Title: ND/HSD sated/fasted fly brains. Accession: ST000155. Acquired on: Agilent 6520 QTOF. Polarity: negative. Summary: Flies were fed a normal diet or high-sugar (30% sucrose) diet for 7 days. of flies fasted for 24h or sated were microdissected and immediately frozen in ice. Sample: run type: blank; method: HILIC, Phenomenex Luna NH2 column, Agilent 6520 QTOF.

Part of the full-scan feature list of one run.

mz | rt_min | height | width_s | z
270.881 | 4.59 | 1.3e3 | 25 | -
297.153 | 4.71 | 3.4e3 | 19 | 1
435.083 | 4.73 | 1.6e3 | 14 | -
210.923 | 4.86 | 2.0e3 | 19 | -
983.994 | 5.06 | 1.6e3 | 115 | -
208.070 | 5.08 | 1.7e3 | 175 | -
284.267 | 5.09 | 2.5e3 | 21 | 1
174.954 | 5.11 | 1.3e3 | 9 | -
210.925 | 5.14 | 2.1e3 | 14 | -
283.264 | 5.16 | 1.1e4 | 22 | -
463.112 | 5.29 | 1.4e3 | 20 | -
251.095 | 5.31 | 2.5e3 | 21 | -
194.938 | 5.53 | 1.8e3 | 136 | -
255.233 | 5.56 | 1.1e4 | 32 | 1
286.911 | 5.56 | 2.0e3 | 139 | -
132.936 | 5.61 | 1.3e3 | 68 | -
173.957 | 5.71 | 2.0e3 | 169 | -
247.045 | 5.73 | 2.1e3 | 71 | -
270.880 | 5.73 | 1.4e3 | 117 | -
233.044 | 5.73 | 1.2e3 | 178 | -
193.054 | 5.79 | 1.5e3 | 88 | -
241.216 | 5.81 | 1.9e3 | 25 | -
241.218 | 5.83 | 2.1e3 | 21 | -
210.924 | 5.88 | 1.9e3 | 36 | -
248.972 | 5.93 | 5.4e3 | 71 | -
285.099 | 5.94 | 2.0e3 | 68 | 1
210.923 | 5.98 | 1.9e3 | 59 | -
241.218 | 6.01 | 1.3e3 | 14 | -
141.016 | 6.04 | 1.3e3 | 53 | -
227.201 | 6.09 | 2.2e3 | 40 | -
156.948 | 6.09 | 1.3e3 | 18 | -
691.973 | 6.24 | 1.7e3 | 6 | -
435.082 | 6.26 | 1.4e3 | 27 | -
447.133 | 6.44 | 1.6e3 | 37 | 1
213.185 | 6.61 | 1.4e3 | 31 | -
292.890 | 6.86 | 1.3e3 | 44 | -
249.027 | 6.86 | 1.2e3 | 22 | -
194.935 | 7.03 | 1.4e3 | 9 | -
270.881 | 7.06 | 1.3e3 | 34 | -
199.169 | 7.11 | 1.8e3 | 35 | -
435.080 | 7.21 | 1.3e3 | 18 | -
193.054 | 7.22 | 1.4e3 | 38 | -
247.044 | 7.29 | 1.9e3 | 63 | -
233.046 | 7.32 | 1.3e3 | 50 | -
210.924 | 7.34 | 2.0e3 | 40 | -
247.048 | 7.39 | 1.7e3 | 16 | -
193.053 | 7.51 | 1.5e3 | 46 | -
258.918 | 7.54 | 2.3e3 | 7 | -
286.909 | 7.57 | 1.4e3 | 12 | -
285.046 | 7.61 | 1.3e3 | 122 | -
691.976 | 7.77 | 1.3e3 | 76 | -
285.100 | 7.84 | 2.3e3 | 88 | -
171.138 | 8.02 | 2.5e3 | 22 | -
1034.990 | 8.04 | 1.3e3 | 159 | -
247.045 | 8.07 | 2.2e3 | 237 | -
207.069 | 8.12 | 1.0e4 | 472 | 1
174.955 | 8.12 | 2.2e3 | 52 | -
194.938 | 8.17 | 2.2e3 | 112 | -
258.920 | 8.21 | 2.5e3 | 113 | -
192.902 | 8.22 | 1.4e3 | 149 | -
156.946 | 8.22 | 1.2e3 | 17 | -
174.956 | 8.29 | 1.9e3 | 9 | -
193.056 | 8.29 | 1.5e3 | 15 | -
255.234 | 8.32 | 2.5e3 | 7 | -
157.123 | 8.41 | 4.3e3 | 15 | -
193.053 | 8.54 | 1.5e3 | 104 | -
233.045 | 8.56 | 1.5e3 | 77 | -
292.889 | 8.67 | 1.7e3 | 101 | -
143.107 | 8.76 | 2.6e3 | 13 | -
980.017 | 8.81 | 2.7e5 | 16 | 1
805.986 | 8.81 | 4.0e4 | 4 | -
1040.039 | 8.81 | 2.8e4 | 4 | 1
983.993 | 8.81 | 2.9e3 | 4 | 1
691.975 | 8.81 | 2.3e3 | 4 | -
1030.012 | 8.81 | 1.9e3 | 15 | 1
794.012 | 8.81 | 1.3e3 | 7 | -
1031.980 | 8.81 | 1.3e3 | 5 | -
110.976 | 8.82 | 1.5e3 | 12 | -
285.099 | 8.86 | 2.1e3 | 145 | -
285.049 | 9.02 | 1.3e3 | 12 | -
283.263 | 9.06 | 2.0e3 | 146 | -
174.955 | 9.12 | 2.1e3 | 82 | -
155.946 | 9.16 | 1.6e3 | 104 | -
176.045 | 9.17 | 2.3e3 | 395 | -
233.045 | 9.17 | 1.8e3 | 63 | -
249.028 | 9.32 | 1.4e3 | 19 | -
270.880 | 9.34 | 1.5e3 | 140 | -
248.972 | 9.36 | 4.2e3 | 170 | -
156.948 | 9.36 | 1.5e3 | 82 | -
210.924 | 9.37 | 2.6e3 | 138 | -
233.923 | 9.37 | 1.2e3 | 35 | -
247.042 | 9.49 | 2.4e3 | 14 | -
258.920 | 9.69 | 1.6e3 | 103 | -
249.031 | 9.71 | 1.5e3 | 31 | -
270.880 | 9.87 | 1.3e3 | 47 | -
288.909 | 9.89 | 1.9e3 | 45 | -
174.953 | 9.91 | 1.7e3 | 14 | -
242.176 | 10.01 | 4.3e3 | 15 | -
208.071 | 10.07 | 1.3e3 | 46 | -
171.138 | 10.22 | 1.6e3 | 22 | -
